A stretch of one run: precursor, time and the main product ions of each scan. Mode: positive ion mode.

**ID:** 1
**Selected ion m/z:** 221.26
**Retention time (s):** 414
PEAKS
203.143	100,
189.168	54,
161.174	53,
193.105	49,
179.207	27,
206.180	21,
175.151	17,
177.113	12,
165.199	11,
147.171	8,
204.081	7,
136.915	7,
133.134	7,
192.212	5,
178.138	5,
153.150	4,
190.123	4,
135.170	4,
151.140	4

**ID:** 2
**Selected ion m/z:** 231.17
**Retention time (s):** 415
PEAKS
203.136	100,
199.034	83,
213.148	61,
171.140	42,
216.188	29,
189.168	27,
214.202	26,
188.108	20,
187.153	19,
185.003	16,
157.198	15,
160.977	15,
175.191	13,
173.093	12,
201.210	9,
171.999	9,
159.195	8,
147.118	7,
231.168	7,
215.221	7,
167.187	6,
174.119	6

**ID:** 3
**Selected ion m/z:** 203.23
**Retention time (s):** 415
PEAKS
175.039	100,
160.950	68,
185.122	56,
171.114	28,
157.020	26,
143.126	19,
147.118	18,
188.160	16,
159.106	14,
176.033	11,
186.155	7,
145.082	6,
189.156	6,
107.135	4

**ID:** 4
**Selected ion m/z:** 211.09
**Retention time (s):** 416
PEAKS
183.017	100,
193.172	72,
179.191	65,
196.151	57,
169.191	50,
154.917	23,
165.187	23,
151.098	23,
123.015	18,
141.153	14,
167.194	7,
181.143	6,
183.939	6,
117.122	5,
178.022	5

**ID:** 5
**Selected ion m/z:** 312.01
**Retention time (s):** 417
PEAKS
279.188	100,
293.210	82,
237.221	32,
251.156	30,
280.188	21,
265.246	18,
294.315	17,
267.220	16,
252.218	16,
223.215	12,
275.307	12,
284.258	11,
296.250	9,
261.020	8,
209.150	8,
283.221	8,
227.273	7,
249.178	6,
281.172	6,
303.710	6,
253.250	6,
219.241	5

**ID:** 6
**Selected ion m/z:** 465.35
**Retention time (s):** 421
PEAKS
433.289	100,
447.289	70,
421.355	36,
405.236	33,
391.309	22,
403.362	15,
389.313	11,
377.338	9,
429.327	9,
337.243	7,
435.292	7,
407.280	6,
415.330	6,
349.267	6,
437.168	6,
419.348	6,
347.171	5,
319.224	5,
361.302	5,
448.383	5,
434.261	5,
333.332	5

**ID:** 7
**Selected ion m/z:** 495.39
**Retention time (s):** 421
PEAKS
463.310	100,
477.298	58,
435.326	32,
451.240	28,
421.274	20,
433.380	14,
459.295	10,
391.374	8,
407.351	8,
419.243	7,
465.375	5,
445.302	5,
478.400	5,
467.375	5,
377.359	5,
405.290	4,
363.235	4

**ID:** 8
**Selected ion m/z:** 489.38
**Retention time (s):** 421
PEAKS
457.295	100,
471.323	74,
445.312	44,
429.310	27,
427.443	16,
415.190	15,
453.302	13,
401.347	12,
413.298	11,
472.361	9,
439.258	8,
458.441	8,
443.323	8,
461.285	7,
361.350	6,
357.375	5,
417.217	5,
425.359	5,
387.255	5,
431.314	4,
459.311	4,
385.383	4

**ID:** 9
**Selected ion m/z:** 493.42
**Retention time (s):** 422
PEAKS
461.258	100,
475.292	72,
433.183	38,
449.331	34,
419.218	25,
431.364	16,
463.414	10,
365.377	9,
405.266	9,
417.341	9,
462.501	8,
443.332	7,
335.244	7,
435.302	6,
447.392	6,
389.190	6,
476.253	6,
457.290	6,
403.374	5,
379.139	5,
465.084	5,
391.280	4

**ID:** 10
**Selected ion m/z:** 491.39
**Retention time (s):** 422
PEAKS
459.280	100,
473.296	72,
447.348	39,
431.324	21,
429.363	15,
417.276	13,
460.295	10,
455.336	8,
461.412	8,
445.264	8,
463.279	7,
415.355	7,
403.322	7,
474.261	6,
387.385	6,
363.289	5,
373.336	5,
427.186	5,
405.248	5,
389.285	5,
361.340	5

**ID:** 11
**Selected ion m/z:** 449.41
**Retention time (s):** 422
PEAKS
417.245	100,
431.274	90,
405.309	56,
389.297	43,
387.212	20,
432.239	16,
345.257	14,
418.278	12,
373.385	11,
361.362	11,
399.281	10,
419.351	10,
406.435	9,
413.349	8,
390.446	7,
391.377	7,
403.322	7,
347.174	7,
329.319	6,
303.243	6,
359.263	5,
374.915	5

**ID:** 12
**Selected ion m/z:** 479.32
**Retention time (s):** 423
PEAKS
447.263	100,
461.266	71,
419.244	32,
435.360	29,
417.382	18,
405.305	16,
443.316	10,
403.329	9,
391.310	8,
351.203	8,
377.219	7,
433.382	7,
421.331	6,
451.318	6,
375.320	6,
361.344	5,
347.389	4,
449.358	4,
333.301	4,
429.320	4

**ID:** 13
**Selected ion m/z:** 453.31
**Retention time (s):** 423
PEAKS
435.336	100,
421.237	80,
409.363	26,
393.309	23,
422.296	20,
436.260	18,
379.195	17,
423.390	10,
391.324	8,
417.411	8,
363.314	8,
209.258	8,
380.283	8,
394.323	7,
349.164	6,
325.179	6,
377.251	4,
407.348	4,
418.402	4,
228.270	4

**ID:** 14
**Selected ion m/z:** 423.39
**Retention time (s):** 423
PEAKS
391.280	100,
405.248	69,
363.357	53,
392.353	52,
406.341	49,
379.222	30,
349.298	26,
364.321	20,
380.314	17,
377.264	14,
373.263	13,
362.442	13,
387.312	11,
335.147	10,
347.186	10,
393.307	10,
361.373	9,
350.247	9,
378.335	9,
365.383	8,
317.257	8,
396.430	8

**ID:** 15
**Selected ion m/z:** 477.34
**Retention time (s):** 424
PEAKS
445.218	100,
459.314	67,
433.351	37,
417.306	25,
403.373	17,
415.348	14,
441.312	11,
389.322	9,
401.260	8,
349.170	7,
345.309	7,
431.288	6,
317.146	6,
375.329	6,
447.333	6,
446.469	5,
449.285	5,
373.377	4,
460.313	4

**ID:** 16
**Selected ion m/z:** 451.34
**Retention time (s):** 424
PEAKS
419.241	100,
433.250	70,
391.259	40,
407.212	33,
420.306	28,
434.330	27,
377.274	13,
392.394	13,
389.415	8,
319.071	8,
378.339	8,
415.271	8,
348.300	7,
363.298	7,
408.307	7,
375.250	7,
405.289	7,
423.282	7,
401.291	6,
393.416	6,
349.236	5,
421.327	5

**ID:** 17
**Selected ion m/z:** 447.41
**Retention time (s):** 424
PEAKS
415.330	100,
429.268	70,
403.324	47,
416.385	34,
387.299	30,
430.308	25,
373.257	19,
404.256	17,
385.346	15,
419.296	11,
359.319	10,
374.326	9,
389.297	9,
386.378	8,
371.395	8,
411.312	8,
401.257	7,
388.277	7,
345.296	6,
357.322	6,
383.252	5,
303.173	5

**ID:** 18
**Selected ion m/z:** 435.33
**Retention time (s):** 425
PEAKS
403.253	100,
417.324	85,
404.239	50,
391.355	38,
418.219	33,
375.307	31,
376.340	18,
373.329	15,
361.297	14,
399.200	12,
333.356	12,
407.323	11,
329.065	10,
347.283	10,
389.358	9,
377.400	9,
307.272	8,
359.402	8,
362.323	8,
408.382	7,
385.278	7,
293.290	7

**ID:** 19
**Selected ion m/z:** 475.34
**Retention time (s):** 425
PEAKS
457.416	100,
443.245	88,
431.271	45,
362.435	22,
413.374	18,
458.421	17,
415.329	16,
401.201	13,
399.297	9,
439.343	8,
371.189	7,
363.385	7,
445.415	6,
347.381	6,
444.361	6,
387.342	5,
425.293	5,
417.336	4,
333.263	4,
385.253	4,
429.307	4

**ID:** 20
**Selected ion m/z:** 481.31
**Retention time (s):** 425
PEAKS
449.230	100,
463.297	55,
421.151	35,
437.350	29,
407.300	17,
419.291	12,
445.373	10,
393.315	8,
450.229	7,
353.263	7,
451.371	7,
431.379	7,
435.297	6,
417.265	6,
405.386	5,
464.320	5,
377.345	5,
391.366	5,
375.215	5,
349.276	4,
363.310	4,
365.331	4

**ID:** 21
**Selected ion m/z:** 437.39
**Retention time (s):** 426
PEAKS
405.269	100,
419.294	57,
406.380	43,
377.308	33,
420.312	29,
393.272	27,
378.274	15,
363.319	14,
364.151	13,
375.329	13,
394.408	9,
391.324	8,
409.232	8,
349.338	7,
373.309	7,
401.460	7,
387.334	6,
333.307	5,
376.171	5,
361.327	5,
335.382	5,
374.416	5

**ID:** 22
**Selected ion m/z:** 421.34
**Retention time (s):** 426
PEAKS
389.196	100,
403.267	76,
390.297	46,
377.245	37,
404.329	35,
361.187	29,
362.292	24,
378.270	17,
371.135	12,
363.255	12,
359.245	12,
393.263	9,
230.939	9,
347.233	9,
333.251	9,
391.318	8,
375.280	7,
376.400	7,
348.192	7,
249.043	7,
343.318	7,
385.224	7

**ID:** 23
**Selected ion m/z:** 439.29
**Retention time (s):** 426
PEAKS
407.204	100,
421.257	71,
379.244	26,
395.298	19,
365.303	16,
377.308	12,
422.311	9,
389.227	8,
408.286	8,
403.349	7,
311.344	6,
375.284	6,
393.206	6,
363.331	5,
351.266	5,
349.238	4

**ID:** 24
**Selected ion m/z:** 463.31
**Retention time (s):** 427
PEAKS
431.295	100,
445.276	64,
419.314	40,
403.251	33,
389.321	18,
401.320	16,
375.263	9,
387.256	8,
399.195	8,
413.283	7,
435.403	7,
433.344	6,
361.329	6,
359.174	6,
331.376	6,
427.314	6,
417.299	6,
335.180	5,
373.376	5,
405.403	4,
391.076	4

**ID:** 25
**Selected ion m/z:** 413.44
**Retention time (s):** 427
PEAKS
381.222	100,
395.220	83,
396.259	38,
382.233	29,
301.153	24,
353.208	21,
369.221	21,
377.318	18,
339.214	14,
354.228	13,
363.191	13,
349.173	12,
397.382	9,
370.348	9,
340.214	7,
367.307	7,
325.265	7,
404.136	6,
351.239	6,
352.318	6,
355.281	6,
364.272	5

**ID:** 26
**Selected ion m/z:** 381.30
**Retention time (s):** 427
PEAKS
349.193	100,
363.206	80,
321.127	53,
337.225	32,
307.164	28,
353.228	19,
335.156	16,
293.325	13,
351.360	12,
305.309	9,
319.245	9,
345.218	9,
295.321	8,
322.234	8,
364.307	7,
350.405	7,
325.262	7,
331.346	6,
313.320	6,
302.965	6,
317.382	6,
339.381	5

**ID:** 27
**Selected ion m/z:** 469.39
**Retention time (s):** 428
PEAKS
437.320	100,
451.268	73,
409.223	35,
425.374	18,
395.247	18,
407.311	15,
433.333	13,
419.231	8,
438.385	8,
452.340	7,
439.372	7,
381.333	7,
379.276	7,
341.363	7,
405.261	6,
393.294	6,
440.848	5,
423.418	5,
367.296	5,
309.340	4,
365.281	4

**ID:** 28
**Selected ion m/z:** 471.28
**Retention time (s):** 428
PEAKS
439.220	100,
453.253	68,
427.355	31,
411.301	23,
397.315	19,
440.315	16,
454.348	15,
435.305	13,
357.414	12,
443.313	9,
412.244	8,
409.344	8,
358.431	7,
421.444	6,
433.394	6,
425.191	5,
428.353	5,
341.296	5,
367.280	5,
355.156	5,
441.363	5,
379.288	4

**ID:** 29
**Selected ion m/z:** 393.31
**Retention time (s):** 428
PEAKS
361.258	100,
375.277	57,
349.217	26,
362.231	23,
333.216	23,
376.370	18,
319.172	15,
365.218	12,
334.158	10,
347.298	10,
331.269	8,
329.075	8,
350.302	8,
343.243	7,
317.172	7,
357.389	6,
301.252	5,
279.043	5,
348.175	5,
259.046	5,
235.084	4,
245.926	4

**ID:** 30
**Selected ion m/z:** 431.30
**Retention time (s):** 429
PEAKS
399.274	100,
413.242	71,
387.286	38,
414.248	30,
400.330	30,
371.327	24,
357.176	18,
395.291	14,
372.346	14,
369.196	13,
388.288	13,
381.447	11,
303.369	11,
370.203	9,
343.363	9,
299.274	9,
355.314	9,
386.266	8,
358.282	8,
329.378	7,
339.099	7,
385.233	7

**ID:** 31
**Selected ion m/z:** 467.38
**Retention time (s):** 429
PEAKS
435.279	100,
449.300	86,
407.269	35,
423.318	24,
393.302	22,
405.334	13,
379.358	11,
431.332	11,
391.311	10,
363.310	8,
450.309	7,
353.282	6,
437.380	6,
421.280	6,
349.229	5,
409.347	5,
417.371	5,
436.290	4,
439.361	4,
375.257	4

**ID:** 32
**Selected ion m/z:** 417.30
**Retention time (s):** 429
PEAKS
385.265	100,
399.234	70,
373.268	32,
357.079	21,
400.309	19,
381.326	16,
386.238	15,
343.222	10,
389.371	9,
387.387	8,
337.233	7,
374.356	7,
355.248	7,
371.222	7,
329.322	7,
367.265	7,
289.251	6,
315.289	6,
408.386	5,
341.260	5,
303.324	4,
327.210	4

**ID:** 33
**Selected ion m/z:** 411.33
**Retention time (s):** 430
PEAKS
379.219	100,
393.194	71,
351.341	25,
337.140	14,
367.230	14,
394.283	12,
375.282	8,
380.268	8,
361.220	7,
323.077	7,
347.145	6,
365.247	6,
349.245	6,
307.372	5,
279.309	4,
321.335	4,
383.277	4,
352.250	4,
335.300	4

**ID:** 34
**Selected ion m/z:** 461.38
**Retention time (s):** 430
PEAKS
429.276	100,
443.327	67,
430.272	43,
417.401	37,
444.273	28,
399.388	19,
401.300	18,
418.393	15,
387.299	14,
425.334	11,
385.280	11,
388.358	9,
373.260	8,
415.370	8,
411.384	8,
359.291	7,
445.355	7,
374.319	7,
333.175	6,
433.342	6,
402.311	6,
389.415	5

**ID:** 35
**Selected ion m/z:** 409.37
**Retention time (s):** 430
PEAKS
377.223	100,
391.289	64,
349.312	36,
392.385	32,
365.328	23,
378.344	22,
335.250	18,
347.379	14,
363.218	11,
381.090	10,
289.289	8,
366.311	7,
373.382	7,
319.236	6,
333.357	6,
275.165	6,
364.299	6,
305.228	6,
321.337	6,
393.316	6,
206.238	5,
338.239	5

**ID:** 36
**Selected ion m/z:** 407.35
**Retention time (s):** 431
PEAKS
375.229	100,
389.193	76,
363.257	43,
390.276	38,
347.256	34,
376.309	29,
379.213	15,
345.214	15,
357.135	14,
319.305	13,
333.313	12,
364.352	11,
362.161	9,
343.202	9,
348.181	8,
334.337	8,
361.302	8,
320.664	8,
349.373	7,
378.073	6,
331.310	6,
307.365	6

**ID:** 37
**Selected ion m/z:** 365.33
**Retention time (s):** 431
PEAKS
333.243	100,
347.306	72,
305.210	26,
321.319	25,
291.321	12,
337.320	11,
348.236	8,
329.300	7,
277.098	7,
319.359	7,
315.275	7,
303.277	6,
289.233	6,
261.125	6

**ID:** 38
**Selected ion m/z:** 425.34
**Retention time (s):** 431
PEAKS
393.212	100,
407.215	75,
365.287	31,
408.267	23,
394.276	19,
351.234	16,
381.230	14,
389.271	12,
366.334	9,
363.371	9,
337.405	8,
397.328	7,
349.317	7,
361.110	6,
375.115	6,
352.220	6,
379.289	5,
382.279	5,
321.210	5,
323.262	5,
395.357	5,
336.757	5

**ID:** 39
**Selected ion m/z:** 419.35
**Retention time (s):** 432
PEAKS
387.221	100,
401.211	95,
388.287	56,
375.316	48,
359.187	47,
402.365	45,
360.303	30,
357.313	19,
345.314	18,
374.284	16,
373.222	15,
383.134	14,
346.346	13,
355.305	13,
376.345	12,
391.260	12,
317.362	10,
228.927	9,
343.196	9,
344.268	8,
340.675	8,
316.290	7

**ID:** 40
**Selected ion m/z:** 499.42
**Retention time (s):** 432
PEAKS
467.248	100,
481.249	74,
439.248	38,
455.269	28,
425.419	28,
468.306	21,
463.342	19,
482.338	17,
437.211	16,
469.316	16,
453.142	13,
395.331	13,
456.339	12,
411.333	12,
449.149	12,
353.319	10,
440.355	9,
471.339	9,
385.364	8,
371.127	7,
483.319	7,
421.414	6

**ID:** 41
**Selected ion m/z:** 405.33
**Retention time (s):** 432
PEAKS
373.260	100,
387.309	95,
361.289	54,
345.237	45,
374.305	30,
343.397	21,
388.314	20,
331.307	19,
377.267	19,
317.132	16,
359.289	15,
303.288	13,
341.190	11,
329.373	11,
330.296	10,
369.361	10,
375.368	9,
315.227	9,
346.368	8,
299.247	7,
355.249	7,
332.205	7

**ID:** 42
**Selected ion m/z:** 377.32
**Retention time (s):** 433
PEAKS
345.158	100,
359.248	61,
333.308	28,
317.326	19,
303.334	13,
289.297	11,
331.255	10,
315.225	10,
360.266	8,
349.202	8,
301.235	6,
285.271	6,
327.292	6,
247.112	5,
341.226	5,
277.266	5,
271.305	5,
347.186	5,
346.346	4,
231.225	4,
261.158	4

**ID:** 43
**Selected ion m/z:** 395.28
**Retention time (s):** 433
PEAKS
363.202	100,
377.227	68,
335.143	35,
351.197	22,
321.305	16,
364.264	13,
333.258	11,
345.151	8,
378.293	8,
336.325	8,
319.255	7,
367.245	7,
307.307	6,
349.137	6,
293.142	6,
352.333	6,
331.241	5,
291.223	5,
359.201	5,
267.320	5,
365.226	5

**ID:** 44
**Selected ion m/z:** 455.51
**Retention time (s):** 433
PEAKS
423.273	100,
437.307	80,
424.334	69,
438.304	62,
395.266	36,
420.303	26,
411.278	21,
396.328	21,
381.365	15,
412.234	13,
382.314	12,
419.330	12,
405.222	12,
393.299	10,
439.491	8,
425.399	8,
351.306	8,
394.481	7,
377.194	7,
409.154	7,
427.448	6,
367.328	6

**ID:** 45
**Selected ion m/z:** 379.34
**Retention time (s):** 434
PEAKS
347.275	100,
361.293	73,
319.180	36,
335.275	20,
333.117	12,
291.313	12,
305.246	11,
351.330	11,
362.336	11,
343.290	8,
277.220	7,
315.173	6,
348.346	5,
349.264	5,
275.155	5,
329.292	5,
301.205	4,
323.306	4

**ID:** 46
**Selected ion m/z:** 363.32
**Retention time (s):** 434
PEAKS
345.226	100,
331.207	91,
303.172	32,
319.290	28,
289.219	23,
335.320	21,
275.125	18,
346.246	17,
317.316	16,
327.302	13,
301.049	11,
320.356	10,
333.316	10,
299.180	9,
313.187	8,
332.304	8,
304.228	7,
259.240	7,
321.199	7,
271.082	6,
233.970	6,
246.308	6

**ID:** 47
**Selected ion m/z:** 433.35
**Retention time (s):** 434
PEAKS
401.234	100,
415.269	66,
402.295	38,
416.322	38,
389.460	28,
373.298	26,
374.295	18,
390.365	15,
371.264	11,
360.326	9,
387.416	9,
372.374	9,
397.065	9,
369.380	8,
383.297	7,
357.319	7,
405.160	7,
403.304	6,
417.306	6,
333.312	6,
346.234	6,
327.158	5

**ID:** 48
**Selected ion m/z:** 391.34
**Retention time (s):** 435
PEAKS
359.201	100,
373.195	70,
347.305	27,
360.200	22,
374.247	21,
331.248	20,
317.172	19,
355.205	11,
363.300	10,
341.160	9,
332.265	9,
345.116	9,
329.288	9,
348.369	8,
346.194	7,
303.210	7,
315.223	6,
149.029	6,
318.277	6,
361.238	5,
263.232	5,
327.283	5

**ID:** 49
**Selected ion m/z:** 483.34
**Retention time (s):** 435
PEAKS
451.214	100,
465.287	60,
423.339	37,
439.287	27,
409.252	23,
447.296	12,
421.243	10,
407.267	7,
355.331	6,
395.377	6,
419.310	6,
379.278	5,
466.416	5,
437.279	5,
377.177	5,
433.401	5,
453.445	4,
349.218	4,
363.249	4

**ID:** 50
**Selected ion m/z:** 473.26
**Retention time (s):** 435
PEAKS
441.235	100,
455.295	50,
429.419	34,
413.310	29,
454.670	19,
399.289	13,
411.281	12,
445.447	12,
437.143	11,
428.716	10,
385.319	9,
442.255	8,
427.279	7,
456.555	7,
443.432	6,
367.402	4,
383.273	4

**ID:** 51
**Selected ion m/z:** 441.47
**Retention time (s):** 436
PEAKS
409.218	100,
423.286	70,
410.296	41,
424.245	36,
381.222	35,
397.366	20,
405.199	18,
367.304	17,
368.388	11,
382.329	11,
398.332	10,
413.378	10,
391.125	10,
396.437	9,
365.357	9,
379.284	9,
406.225	8,
366.657	8,
353.194	8,
380.269	7,
339.231	7,
395.163	6

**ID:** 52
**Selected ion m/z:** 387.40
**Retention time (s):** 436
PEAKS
355.194	100,
369.262	72,
343.246	36,
370.330	27,
327.207	22,
351.309	17,
313.171	17,
325.247	12,
359.345	9,
356.257	8,
328.264	8,
342.276	7,
311.236	7,
341.249	7,
295.094	7,
344.239	6,
323.307	6,
299.230	6,
271.294	6,
305.113	5,
284.329	5,
273.274	5

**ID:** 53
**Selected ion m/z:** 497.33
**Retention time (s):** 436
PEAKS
465.249	100,
479.337	85,
437.274	47,
423.311	31,
453.415	25,
435.313	13,
461.472	10,
409.353	10,
421.180	10,
393.250	9,
467.250	9,
447.198	7,
433.251	7,
480.538	7,
365.310	6,
351.399	5,
379.278	5,
395.260	5,
407.158	5,
469.267	4,
367.289	4,
383.277	4

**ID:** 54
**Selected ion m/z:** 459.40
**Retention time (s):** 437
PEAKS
427.288	100,
441.278	66,
415.286	35,
442.288	32,
428.296	28,
399.300	23,
423.314	13,
400.397	10,
385.347	10,
416.378	9,
409.216	9,
397.443	8,
383.151	8,
395.246	7,
431.379	7,
357.275	6,
386.382	6,
371.290	6,
413.238	5,
443.364	5,
398.335	5,
429.305	5

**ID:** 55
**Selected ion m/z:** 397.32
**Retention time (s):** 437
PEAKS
365.168	100,
379.208	66,
337.191	30,
323.219	15,
353.255	12,
361.268	10,
380.239	9,
347.233	8,
335.271	8,
351.175	8,
388.053	7,
309.243	6,
369.281	6,
321.298	5,
293.317	5,
338.239	5,
366.202	4,
333.301	4

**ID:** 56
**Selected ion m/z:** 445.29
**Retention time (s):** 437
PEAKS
413.167	100,
427.304	61,
401.339	41,
385.251	22,
371.156	16,
383.312	12,
409.324	11,
297.181	10,
357.286	10,
301.218	9,
428.439	9,
417.377	7,
399.357	7,
415.330	6,
395.196	5,
369.196	5,
317.292	5,
381.291	5,
355.033	5,
407.323	4,
414.127	4,
299.196	4

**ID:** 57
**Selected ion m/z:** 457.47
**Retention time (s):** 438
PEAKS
425.270	100,
439.284	65,
413.320	29,
397.275	25,
383.296	21,
421.241	16,
426.336	11,
395.328	10,
369.196	9,
440.261	9,
429.374	7,
411.228	7,
427.437	6,
407.249	6,
329.279	5,
393.201	5,
339.182	5,
381.283	4,
399.282	4,
365.284	4,
353.368	4

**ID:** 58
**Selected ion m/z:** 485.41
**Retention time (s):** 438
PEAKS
453.285	100,
467.337	73,
372.408	56,
425.209	33,
441.302	26,
411.309	19,
468.464	17,
423.330	13,
449.312	12,
259.200	10,
381.282	8,
357.240	8,
409.321	8,
355.376	7,
435.375	7,
457.362	7,
454.452	7,
397.357	7,
242.242	6,
383.441	6,
353.222	6,
455.337	5

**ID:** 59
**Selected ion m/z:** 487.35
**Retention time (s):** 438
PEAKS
455.252	100,
469.315	64,
443.331	44,
427.399	22,
451.372	15,
413.406	14,
459.317	12,
470.427	11,
425.387	10,
399.349	9,
359.283	8,
456.361	7,
415.285	6,
411.326	6,
397.419	6,
423.353	5,
355.425	5,
323.359	5,
441.291	5,
457.455	5,
444.508	5,
437.200	5

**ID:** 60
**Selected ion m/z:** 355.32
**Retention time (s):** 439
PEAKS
323.125	100,
337.166	94,
295.307	49,
267.138	35,
327.284	33,
309.341	31,
281.183	26,
311.213	21,
338.217	21,
291.283	14,
313.070	14,
305.220	12,
328.350	10,
297.229	10,
339.331	10,
282.237	9,
293.289	9,
263.157	9,
209.146	9,
268.072	9,
252.311	9,
285.174	8

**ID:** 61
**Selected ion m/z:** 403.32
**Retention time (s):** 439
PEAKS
371.201	100,
385.218	80,
359.235	43,
386.318	29,
343.258	27,
372.209	22,
367.259	11,
375.238	11,
329.250	10,
341.357	10,
360.352	9,
327.371	8,
339.294	8,
315.225	7,
344.332	7,
357.317	7,
358.438	6,
353.230	6,
373.330	5,
313.364	5,
370.251	5,
283.309	4

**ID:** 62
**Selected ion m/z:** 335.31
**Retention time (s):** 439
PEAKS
303.227	100,
317.290	87,
307.243	29,
289.196	25,
275.192	24,
261.180	23,
291.322	20,
293.240	12,
285.207	12,
247.257	10,
299.366	10,
195.220	7,
320.203	7,
276.164	6,
271.261	6,
251.171	6,
221.277	6,
219.088	6,
235.173	5,
305.295	5,
257.150	5,
279.178	5

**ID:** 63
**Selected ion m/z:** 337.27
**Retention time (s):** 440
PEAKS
319.309	100,
305.198	92,
277.203	47,
309.230	29,
293.294	22,
287.323	20,
291.213	16,
278.261	11,
301.266	10,
263.135	10,
275.230	9,
261.161	9,
244.960	7,
310.693	7,
223.224	7,
295.258	6,
307.337	6,
234.079	6,
249.028	5,
217.257	5,
174.166	5,
273.335	5

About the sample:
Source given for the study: uncultured eukaryote
Acquired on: LTQ XL
Preparation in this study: Seawater dissolved organic matter extracted on PPL resin, eluted with methanol; LTQ XL mass spectrometry.
Study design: Solid-phase extracts of marine dissolved organic matter from seawater collected at a pier were analysed by mass spectrometry. The runs are test injections of the extracts plus a methanol blank, with no experimental comparison.
Sample: method: LTQ XL; setting: pier seawater; material: marine dissolved organic matter from seawater; extract: PPL resin solid-phase extraction, methanol eluate
Study: SIO Pierwater Marine DOM extract by PPL Resin
MassIVE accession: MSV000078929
